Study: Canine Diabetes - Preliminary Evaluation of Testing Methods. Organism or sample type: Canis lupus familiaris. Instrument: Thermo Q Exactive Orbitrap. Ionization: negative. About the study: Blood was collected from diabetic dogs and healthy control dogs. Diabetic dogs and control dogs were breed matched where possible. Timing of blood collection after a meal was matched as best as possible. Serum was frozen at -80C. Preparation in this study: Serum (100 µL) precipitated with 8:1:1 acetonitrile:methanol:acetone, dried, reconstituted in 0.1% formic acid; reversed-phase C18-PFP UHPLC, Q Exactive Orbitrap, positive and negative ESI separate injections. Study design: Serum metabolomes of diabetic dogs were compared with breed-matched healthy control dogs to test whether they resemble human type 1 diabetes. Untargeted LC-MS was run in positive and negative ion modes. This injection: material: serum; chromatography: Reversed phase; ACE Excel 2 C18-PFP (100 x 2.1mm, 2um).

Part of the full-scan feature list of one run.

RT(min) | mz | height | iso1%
2.62 | 148.9242 | 1.8e5 | -
2.62 | 128.0717 | 8.0e4 | -
2.63 | 150.9222 | 1.6e5 | -
2.67 | 88.9654 | 2.3e5 | -
2.68 | 92.0066 | 2.0e5 | -
2.68 | 197.8078 | 7.0e4 | -
2.70 | 89.0754 | 7.1e4 | -
2.70 | 89.0099 | 2.5e5 | -
2.72 | 92.0066 | 2.0e5 | -
2.73 | 88.9654 | 2.3e5 | -
2.75 | 92.0066 | 1.8e5 | -
2.78 | 92.0066 | 2.0e5 | -
2.78 | 279.0385 | 7.1e4 | -
2.78 | 243.0619 | 1.7e5 | 12
2.78 | 289.0675 | 1.5e5 | 12
2.78 | 333.0573 | 1.2e5 | -
2.79 | 100.9878 | 1.4e5 | -
2.80 | 92.0066 | 1.9e5 | -
2.81 | 334.9207 | 1.0e5 | -
2.81 | 88.8990 | 9.1e4 | -
2.82 | 167.0460 | 2.1e5 | 9
2.83 | 92.0066 | 2.0e5 | -
2.83 | 89.0751 | 1.0e5 | -
2.86 | 302.0991 | 3.2e5 | -
2.87 | 137.0356 | 4.0e5 | 7
2.87 | 256.0937 | 2.1e5 | 16
2.88 | 160.0436 | 2.0e5 | -
2.89 | 188.9128 | 2.2e5 | -
2.89 | 116.0717 | 8.4e4 | -
2.92 | 232.9026 | 2.5e5 | -
2.92 | 322.8976 | 1.7e5 | -
2.96 | 92.0066 | 2.0e5 | -
2.98 | 89.0090 | 2.1e5 | -
2.99 | 92.0066 | 2.0e5 | -
3.04 | 89.0750 | 8.6e4 | -
3.04 | 92.0066 | 2.0e5 | -
3.06 | 88.8994 | 7.9e4 | -
3.06 | 233.1028 | 3.0e5 | -
3.07 | 147.0662 | 2.2e5 | -
3.07 | 146.9385 | 1.8e5 | -
3.09 | 92.0066 | 2.0e5 | -
3.10 | 117.0556 | 1.7e5 | -
3.12 | 92.0066 | 2.0e5 | -
3.13 | 88.8995 | 8.5e4 | -
3.13 | 172.0614 | 8.2e4 | -
3.15 | 92.0066 | 2.1e5 | -
3.17 | 197.0313 | 8.4e4 | -
3.19 | 222.9468 | 8.7e4 | -
3.21 | 100.9878 | 1.5e5 | -
3.22 | 88.8992 | 7.5e4 | -
3.22 | 89.0749 | 8.1e4 | -
3.28 | 88.9651 | 2.4e5 | -
3.28 | 84.9903 | 1.9e5 | -
3.30 | 89.0098 | 2.3e5 | -
3.33 | 266.9447 | 7.9e4 | -
3.33 | 128.9805 | 8.7e4 | -
3.34 | 117.0191 | 8.3e4 | -
3.34 | 100.9878 | 2.1e5 | -
3.34 | 238.0250 | 1.3e5 | -
3.35 | 92.0066 | 2.2e5 | -
3.35 | 354.0141 | 8.6e4 | -
3.36 | 383.1221 | 4.0e5 | 19
3.36 | 132.9950 | 2.4e5 | -
3.36 | 242.0668 | 2.4e5 | 16
3.36 | 186.0865 | 1.9e5 | -
3.36 | 147.0662 | 1.6e5 | 7
3.36 | 288.9495 | 7.3e4 | -
3.36 | 325.9966 | 7.8e4 | -
3.37 | 248.0537 | 6.0e5 | 13
3.37 | 310.0243 | 1.9e5 | -
3.37 | 210.9720 | 1.6e5 | -
3.37 | 201.9685 | 1.5e5 | -
3.37 | 316.0415 | 8.7e4 | -
3.37 | 97.0038 | 6.9e4 | -
3.38 | 92.0066 | 2.1e5 | -
3.40 | 121.0295 | 1.4e5 | -
3.40 | 89.0752 | 7.9e4 | -
3.45 | 89.0097 | 2.5e5 | -
3.46 | 92.0066 | 2.0e5 | -
3.52 | 89.0752 | 7.9e4 | -
3.52 | 177.0225 | 7.2e4 | -
3.53 | 88.8992 | 7.8e4 | -
3.53 | 92.0066 | 2.0e5 | -
3.58 | 89.0108 | 1.8e5 | -
3.60 | 263.0229 | 9.2e4 | -
3.61 | 92.0066 | 2.0e5 | -
3.62 | 129.0194 | 1.3e5 | -
3.62 | 88.8987 | 7.1e4 | -
3.63 | 115.0401 | 8.6e4 | -
3.64 | 89.0750 | 8.1e4 | -
3.64 | 100.9879 | 1.4e5 | -
3.65 | 92.0066 | 2.1e5 | -
3.66 | 145.0506 | 3.7e5 | -
3.70 | 92.0066 | 2.0e5 | -
3.73 | 162.0593 | 8.1e4 | -
3.77 | 172.9404 | 2.3e5 | -
3.77 | 92.0066 | 2.2e5 | -
3.79 | 142.0508 | 5.0e5 | -
3.80 | 219.0773 | 8.3e4 | -
3.82 | 88.8990 | 9.8e4 | -
3.83 | 89.0767 | 8.7e4 | -
3.83 | 88.9011 | 6.9e4 | -
3.84 | 100.9879 | 1.4e5 | -
3.86 | 143.0348 | 7.7e4 | -
3.86 | 89.0754 | 9.2e4 | -
3.88 | 88.9652 | 2.5e5 | -
3.94 | 92.0066 | 2.2e5 | -
3.95 | 88.9655 | 2.6e5 | -
3.98 | 92.0066 | 2.2e5 | -
3.98 | 100.9878 | 1.4e5 | -
4.02 | 100.9878 | 1.4e5 | -
4.03 | 89.0096 | 2.5e5 | -
4.03 | 298.9165 | 2.8e5 | -
4.03 | 197.8078 | 1.9e5 | -
4.04 | 89.0752 | 7.9e4 | -
4.04 | 79.9566 | 2.4e5 | -
4.05 | 202.9652 | 1.4e5 | -
4.05 | 255.8221 | 9.8e4 | -
4.06 | 195.8106 | 1.5e5 | -
4.06 | 199.8047 | 9.1e4 | -
4.07 | 256.9735 | 5.1e5 | -
4.07 | 378.9796 | 1.2e5 | 24
4.07 | 278.9799 | 8.3e4 | -
4.07 | 204.9801 | 2.9e5 | 7
4.07 | 202.9413 | 2.1e5 | 6
4.07 | 109.0287 | 2.0e5 | 7
4.07 | 406.9233 | 1.8e5 | 16
4.07 | 362.9340 | 1.0e5 | 7
4.08 | 164.8358 | 8.3e4 | -
4.08 | 400.9613 | 2.9e5 | -
4.08 | 190.9905 | 2.8e5 | -
4.08 | 240.9104 | 8.7e4 | -
4.09 | 424.0376 | 2.1e5 | 18
4.09 | 412.9406 | 9.0e4 | -
4.09 | 301.9666 | 8.6e4 | -
4.09 | 100.9878 | 1.4e5 | -
4.09 | 250.9865 | 1.1e5 | -
4.10 | 123.0088 | 8.0e4 | -
4.10 | 198.9362 | 1.6e5 | -
4.10 | 92.0066 | 2.4e5 | -
4.10 | 318.9439 | 1.7e5 | -
4.10 | 210.9674 | 9.7e4 | -
4.10 | 191.9853 | 9.1e4 | -
4.12 | 257.8190 | 9.3e4 | -
4.12 | 189.9740 | 6.9e4 | -
4.12 | 260.0231 | 2.0e5 | -
4.12 | 82.9713 | 1.0e5 | -
4.13 | 108.0210 | 1.0e5 | -
4.13 | 89.0750 | 9.0e4 | -
4.13 | 246.9448 | 1.3e5 | -
4.13 | 100.9878 | 1.3e5 | -
4.14 | 88.8991 | 6.9e4 | -
4.14 | 92.0066 | 2.3e5 | -
4.16 | 100.9878 | 1.4e5 | -
4.20 | 188.0927 | 1.4e5 | -
4.21 | 100.9879 | 1.5e5 | -
4.21 | 72.9925 | 3.1e5 | -
4.23 | 88.8989 | 1.1e5 | -
4.24 | 89.0751 | 1.3e5 | -
4.25 | 79.9565 | 8.9e4 | -
4.26 | 88.9013 | 8.4e4 | -
4.29 | 89.0099 | 2.6e5 | -
4.29 | 115.0401 | 8.9e4 | -
4.29 | 142.0509 | 8.8e4 | -
4.34 | 89.0750 | 8.8e4 | -
4.34 | 88.9653 | 2.6e5 | -
4.36 | 92.0066 | 2.1e5 | -
4.37 | 88.8992 | 7.3e4 | -
4.39 | 178.9576 | 8.0e4 | -
4.39 | 88.9654 | 2.5e5 | -
4.42 | 89.0749 | 7.4e4 | -
4.42 | 88.8991 | 7.3e4 | -
4.44 | 92.0066 | 1.9e5 | -
4.48 | 216.9298 | 1.4e5 | -
4.48 | 262.9354 | 4.2e5 | -
4.49 | 88.9650 | 2.6e5 | -
4.50 | 72.9925 | 2.7e5 | -
4.56 | 89.0097 | 2.6e5 | -
4.56 | 92.0066 | 2.2e5 | -
4.56 | 100.9879 | 1.4e5 | -
4.58 | 186.9647 | 1.8e5 | -
4.59 | 89.0750 | 8.3e4 | -
4.60 | 92.0066 | 2.0e5 | -
4.60 | 88.8993 | 6.9e4 | -
4.62 | 88.9654 | 2.5e5 | -
4.67 | 131.0349 | 1.2e5 | -
4.69 | 92.0066 | 2.1e5 | -
4.73 | 89.0755 | 7.8e4 | -
4.75 | 88.9654 | 2.7e5 | -
4.79 | 92.0066 | 2.1e5 | -
4.79 | 88.9662 | 2.1e5 | -
4.80 | 257.8190 | 6.9e4 | -
4.81 | 164.8359 | 1.1e5 | -
4.81 | 88.8989 | 7.4e4 | -
4.82 | 232.9744 | 2.2e5 | -
4.82 | 188.0926 | 7.1e4 | -
4.82 | 382.0987 | 5.4e5 | 15
4.82 | 160.8420 | 3.6e5 | 2
4.82 | 89.0752 | 8.7e4 | -
4.82 | 144.1029 | 7.2e4 | -
4.85 | 197.8078 | 8.4e4 | -
4.85 | 72.9925 | 2.8e5 | -
4.85 | 89.0097 | 2.7e5 | -
4.86 | 100.9878 | 1.6e5 | -
4.86 | 255.8220 | 7.9e4 | -
4.87 | 88.9651 | 2.5e5 | -
4.87 | 92.0066 | 2.0e5 | -
4.91 | 117.0556 | 3.0e5 | -
4.93 | 232.0282 | 8.1e4 | -
4.94 | 88.8989 | 9.4e4 | -
4.95 | 89.0750 | 1.1e5 | -
4.96 | 196.9205 | 9.5e4 | -
4.96 | 88.9649 | 2.5e5 | -
4.96 | 92.0066 | 2.1e5 | -
4.98 | 92.0066 | 2.1e5 | -
5.02 | 89.0748 | 9.6e4 | -
5.03 | 88.8990 | 8.7e4 | -
5.03 | 88.9652 | 2.6e5 | -
5.08 | 89.0096 | 2.5e5 | -
5.08 | 89.0754 | 7.5e4 | -
5.11 | 92.0066 | 2.1e5 | -
5.14 | 72.9925 | 2.7e5 | -
5.16 | 88.8989 | 8.3e4 | -
5.17 | 89.0110 | 1.9e5 | -
5.17 | 89.0749 | 8.1e4 | -
5.17 | 88.9655 | 2.6e5 | -
5.33 | 235.0820 | 2.9e5 | 12
5.33 | 89.0752 | 7.4e4 | -
5.34 | 92.0066 | 2.1e5 | -
5.37 | 418.9027 | 1.9e5 | -
5.38 | 89.0097 | 2.7e5 | -
5.41 | 92.0066 | 2.1e5 | -
5.41 | 240.9277 | 1.2e5 | -
5.44 | 92.0066 | 2.1e5 | -
5.45 | 153.0227 | 1.1e5 | -
5.45 | 89.0098 | 2.5e5 | -
5.49 | 134.9938 | 2.5e5 | -
5.50 | 89.0752 | 9.7e4 | -
5.50 | 88.9652 | 2.5e5 | -
5.50 | 88.9010 | 7.2e4 | -
5.51 | 312.9423 | 2.7e5 | 9
5.51 | 88.8989 | 7.5e4 | -
5.55 | 89.0750 | 1.0e5 | -
5.55 | 88.8989 | 8.1e4 | -
5.60 | 89.0095 | 2.4e5 | -
5.61 | 220.0648 | 8.1e4 | -
5.63 | 145.0506 | 1.2e5 | -
5.63 | 380.0820 | 1.0e5 | 24
5.64 | 100.9878 | 1.7e5 | -
5.64 | 88.8993 | 8.0e4 | -
5.64 | 364.0687 | 6.9e4 | -
5.65 | 218.9457 | 4.6e5 | -
5.65 | 266.0892 | 2.7e5 | 12
5.65 | 402.0899 | 2.3e5 | 18
5.65 | 92.0066 | 2.1e5 | -
5.69 | 92.0066 | 2.1e5 | -
5.73 | 89.0752 | 9.0e4 | -
5.75 | 117.0556 | 6.2e5 | -
5.75 | 185.0430 | 7.3e4 | -
5.75 | 92.0066 | 2.1e5 | -
5.83 | 89.0095 | 1.9e5 | -
5.84 | 220.0647 | 1.5e5 | 12
5.87 | 88.8986 | 7.0e4 | -
5.87 | 245.1140 | 1.5e5 | 13
5.87 | 89.0753 | 9.1e4 | -
5.89 | 92.0066 | 2.1e5 | -
5.90 | 92.0250 | 1.1e5 | -
5.92 | 92.0250 | 1.1e5 | -
5.94 | 92.0249 | 1.1e5 | -
5.95 | 291.0033 | 7.5e4 | -
5.95 | 229.0327 | 2.0e5 | 9
5.95 | 89.0102 | 1.7e5 | -
5.95 | 115.0401 | 1.4e5 | -
5.95 | 161.0455 | 1.3e5 | -
5.96 | 247.0131 | 2.1e5 | 15
5.96 | 185.0429 | 5.9e5 | -
5.96 | 175.0141 | 1.4e5 | -
5.96 | 71.0496 | 1.2e5 | -
5.97 | 176.0385 | 1.6e5 | -
5.97 | 92.0250 | 1.3e5 | -
5.97 | 316.0783 | 4.8e5 | 12
5.99 | 160.8420 | 3.6e5 | -
5.99 | 162.8390 | 3.4e5 | 2
6.01 | 92.0250 | 1.3e5 | -
6.02 | 88.9654 | 1.8e5 | -
6.03 | 102.9566 | 2.1e5 | -
6.03 | 92.0250 | 1.5e5 | -
6.05 | 104.9536 | 7.9e4 | -
6.05 | 100.9879 | 7.3e4 | -
6.09 | 131.0350 | 1.6e5 | -
6.09 | 115.0148 | 8.0e4 | -
6.09 | 127.9992 | 7.6e4 | -
6.09 | 149.0090 | 7.1e4 | -
6.09 | 187.0359 | 1.1e5 | -
6.09 | 155.0098 | 1.1e5 | -
6.09 | 352.0900 | 9.2e4 | 15
6.09 | 413.0033 | 8.0e4 | 15
6.09 | 465.0188 | 6.9e4 | -
6.09 | 208.0647 | 6.1e5 | 10
6.09 | 625.1527 | 4.1e5 | 29
6.09 | 397.0310 | 3.7e5 | 14
6.09 | 571.1305 | 2.6e5 | 23
6.09 | 325.0319 | 2.5e5 | 12
6.09 | 311.0628 | 1.5e5 | 9
6.09 | 825.2173 | 1.3e5 | 42
6.09 | 146.0096 | 1.3e5 | -
6.09 | 647.1320 | 1.2e5 | 31
6.09 | 158.0094 | 9.5e4 | -
6.09 | 115.9989 | 8.2e4 | -
6.09 | 284.0756 | 8.1e4 | -
6.09 | 581.1605 | 8.1e4 | 16
6.09 | 134.0230 | 7.9e4 | -
6.09 | 375.0796 | 7.2e4 | -
6.09 | 247.0466 | 7.1e4 | -
6.10 | 269.0891 | 4.6e5 | 14
6.10 | 803.2349 | 3.9e5 | 42
6.10 | 368.0845 | 2.3e5 | 16
6.10 | 365.0505 | 2.1e5 | 14
6.10 | 619.1064 | 1.8e5 | 32
6.10 | 403.0741 | 1.2e5 | 20
6.10 | 365.0849 | 9.5e4 | -
6.10 | 330.0693 | 9.4e4 | -
6.10 | 441.0208 | 8.7e4 | -
6.10 | 381.0668 | 2.3e5 | 16
6.10 | 92.0250 | 1.8e5 | -
6.10 | 160.0254 | 8.5e4 | -
6.11 | 84.0087 | 4.0e5 | -
6.11 | 148.0251 | 1.5e5 | -
6.11 | 372.1157 | 8.4e4 | 15
6.11 | 403.0480 | 1.2e5 | 21
6.11 | 89.0098 | 1.4e5 | -
6.12 | 92.0066 | 2.4e5 | -
6.13 | 298.9166 | 1.2e5 | 15
6.16 | 89.0108 | 1.2e5 | -
6.16 | 88.9665 | 1.2e5 | -
6.18 | 92.0250 | 1.8e5 | -
6.20 | 92.0249 | 1.8e5 | -
6.20 | 159.0662 | 2.9e5 | 7
6.20 | 277.0860 | 1.8e5 | 13
6.21 | 116.0716 | 7.3e4 | -
6.21 | 169.0982 | 7.2e4 | -
6.22 | 103.0034 | 3.3e5 | 4
6.22 | 102.0194 | 1.2e5 | -
6.22 | 418.0853 | 1.0e5 | 19
6.22 | 412.0425 | 8.0e4 | 23
6.23 | 318.0607 | 5.8e5 | 12
6.23 | 350.0716 | 5.5e5 | 15
6.23 | 601.1523 | 1.9e5 | 27
6.23 | 394.0611 | 1.4e5 | 17
6.23 | 611.1812 | 1.4e5 | 34
6.23 | 565.1747 | 9.9e4 | 40
6.23 | 655.1731 | 9.2e4 | 27
6.23 | 340.0424 | 9.2e4 | 19
6.23 | 150.0413 | 8.3e4 | -
6.23 | 92.0066 | 2.3e5 | -
6.23 | 92.0250 | 1.9e5 | -
6.23 | 316.0670 | 1.4e5 | 20
6.23 | 99.0197 | 1.4e5 | -
6.23 | 502.0886 | 9.2e4 | 26
6.24 | 130.0145 | 5.6e5 | -
6.24 | 310.0018 | 1.3e5 | -
6.24 | 171.0411 | 1.2e5 | -
6.24 | 169.0254 | 1.2e5 | -
6.24 | 226.0722 | 1.0e5 | -
6.24 | 117.0192 | 1.0e5 | -
6.24 | 100.9879 | 8.7e4 | -
6.24 | 156.0126 | 7.5e4 | -
6.24 | 170.0918 | 3.1e5 | -
6.24 | 114.0196 | 2.5e5 | 7
6.24 | 132.9950 | 1.9e5 | -
6.24 | 180.0665 | 1.7e5 | -
6.24 | 88.9659 | 1.4e5 | -
6.24 | 210.9723 | 9.4e4 | -
6.25 | 294.0295 | 5.4e5 | 13
6.25 | 97.0040 | 2.4e5 | -
6.25 | 157.0254 | 1.5e5 | 19
6.25 | 144.0302 | 1.0e5 | -
6.25 | 362.0168 | 9.8e4 | 18
6.25 | 132.0302 | 1.5e5 | -
6.25 | 300.0468 | 1.4e5 | 12
6.25 | 142.0146 | 1.1e5 | -
6.25 | 338.0193 | 8.6e4 | -
6.25 | 215.0315 | 8.1e4 | -
6.25 | 201.0151 | 7.7e4 | -
6.26 | 148.9545 | 1.5e5 | -
6.26 | 286.9841 | 2.6e5 | -
6.26 | 233.0623 | 1.2e5 | 18
6.26 | 92.0066 | 2.2e5 | -
6.26 | 330.9739 | 2.0e5 | 10
6.26 | 276.9551 | 8.0e4 | -
6.27 | 79.9567 | 9.4e4 | -
6.27 | 92.0250 | 1.9e5 | -
6.28 | 217.9889 | 2.8e5 | -
6.28 | 112.0039 | 1.6e5 | -
6.30 | 141.0193 | 2.8e5 | -
6.31 | 99.0197 | 1.4e5 | -
6.31 | 305.0543 | 1.1e5 | 15
6.32 | 92.0250 | 2.2e5 | 6
6.32 | 315.0832 | 1.3e5 | 17
6.33 | 92.0066 | 2.3e5 | -
